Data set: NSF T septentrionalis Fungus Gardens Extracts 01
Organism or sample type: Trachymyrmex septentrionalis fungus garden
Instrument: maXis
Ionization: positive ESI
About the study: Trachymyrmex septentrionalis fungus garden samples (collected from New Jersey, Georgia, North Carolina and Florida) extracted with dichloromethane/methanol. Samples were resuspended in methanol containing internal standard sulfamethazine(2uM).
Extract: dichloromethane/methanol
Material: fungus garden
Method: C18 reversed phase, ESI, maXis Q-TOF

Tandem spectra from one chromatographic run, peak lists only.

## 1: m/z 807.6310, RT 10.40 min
peak_mz: 178.1677 184.0745 197.0790 231.1716 269.1167 283.2614 284.2657 309.2746 310.2862 311.2804 334.1651 335.1799 352.1709 427.3626 516.2833 519.3362 519.4027 538.3582 691.4824 804.5685 805.5746 807.6315
Abundance: 3 4 4 4 3 10 3 8 4 4 4 3 3 3 3 3 3 3 3 3 10 100

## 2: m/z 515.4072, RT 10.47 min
peak_mz: 483.3797 484.3838 485.3851 515.4071
Abundance: 89 22 4 100

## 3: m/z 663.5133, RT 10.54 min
peak_mz: 225.0729 233.1519 243.1986 245.1916 249.1160 351.2513 352.2516 407.2838 434.3765 453.4298 493.3903 495.2474 547.3713 549.3393 551.3534 562.4544 601.4415 603.4667 660.5060 660.5818 661.4617 663.5162
Abundance: 2 1 2 2 2 10 3 2 2 1 1 2 2 3 5 1 3 5 5 2 10 100

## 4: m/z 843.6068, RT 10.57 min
peak_mz: 184.0711 217.1059 243.2134 260.2360 261.1959 313.1821 339.1096 349.2298 362.1489 384.4031 498.4086 662.6118 664.5905 665.5925 731.4809 761.5961 761.6542 762.6120 783.5876 784.5953 840.6089 843.6080
Abundance: 7 13 6 6 7 7 8 7 6 6 5 8 16 9 6 13 7 10 26 7 6 100

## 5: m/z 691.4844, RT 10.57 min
peak_mz: 187.1459 273.1867 282.2860 327.0763 327.1100 377.3181 378.3152 423.3612 439.1976 446.2782 453.2199 454.2166 565.3405 566.3550 575.3854 577.5089 579.3572 580.3591 671.5757 688.5577 689.5311 691.4892
Abundance: 13 14 13 35 13 28 21 21 33 13 28 32 82 30 13 15 38 28 13 17 78 100

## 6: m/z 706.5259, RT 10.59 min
peak_mz: 177.0849 265.1749 288.1207 297.1665 337.2335 378.3260 436.2725 453.2151 548.3867 550.4106 563.5027 564.5032 565.3398 566.3539 579.3567 594.3985 595.3952 691.4810 692.4835 693.4935 703.5491 706.5262
Abundance: 19 9 8 7 9 9 10 8 11 16 39 11 34 10 10 23 11 76 19 10 7 100

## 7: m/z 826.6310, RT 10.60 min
peak_mz: 187.1489 197.0802 211.0565 217.1013 231.1098 235.0967 236.0278 245.1178 251.1266 260.2370 307.2636 309.2780 310.2821 311.2922 345.2173 388.2368 519.3596 660.5399 692.5021 705.4963 807.6099 824.6171
Abundance: 3 39 4 6 5 5 4 4 5 6 10 100 16 10 4 5 6 4 4 4 4 5

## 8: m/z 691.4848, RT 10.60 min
peak_mz: 195.1419 261.1538 271.1501 327.0788 329.0766 333.2479 351.2462 424.3719 439.2099 440.2006 453.2131 455.2312 565.3430 566.3435 566.3873 575.4930 579.3584 580.3632 593.3717 689.5311 689.6684 691.4771
Abundance: 9 11 11 54 9 10 10 12 18 13 27 16 78 38 10 22 32 14 10 100 9 70

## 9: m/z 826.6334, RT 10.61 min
peak_mz: 187.1471 189.1639 197.0816 198.0822 199.0878 201.1654 211.0566 211.0911 221.1233 237.1134 238.1145 244.2206 261.1125 267.1385 307.2639 309.2772 310.2810 311.2931 519.3472 659.5145 806.5884 824.6161
Abundance: 7 11 100 14 7 8 22 7 8 13 7 8 7 8 16 95 24 35 9 8 9 27

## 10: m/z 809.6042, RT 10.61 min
peak_mz: 184.0739 197.0797 198.0847 199.1472 219.1011 237.1119 255.2086 257.1153 263.1279 269.2328 274.2476 295.2097 320.1205 339.3178 413.2606 431.3674 521.3445 534.2599 535.2648 806.5867 807.5391 807.6239
Abundance: 24 100 22 23 14 22 12 12 15 13 12 13 13 14 13 12 13 12 55 12 21 48

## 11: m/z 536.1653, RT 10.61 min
peak_mz: 207.0970 221.0860 223.0685 227.0399 281.0505 282.0524 282.2813 285.0304 299.0587 299.1209 300.0629 301.0612 302.0612 307.1074 326.9629 344.9759 359.0287 365.1595 442.3682 490.4032 531.3192 533.5035
Abundance: 12 10 17 14 61 21 41 14 100 16 30 17 12 19 30 29 14 12 10 13 13 18

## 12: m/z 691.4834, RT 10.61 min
peak_mz: 283.2609 327.0768 351.2579 397.3622 407.2755 423.3594 424.1445 424.3615 439.2097 453.2186 454.2179 551.3326 565.3464 566.3454 567.3655 575.5081 579.3557 580.3542 688.5062 688.6536 689.5361 691.4844
Abundance: 17 28 14 10 25 21 14 11 48 56 11 13 61 29 12 15 53 22 14 12 90 100
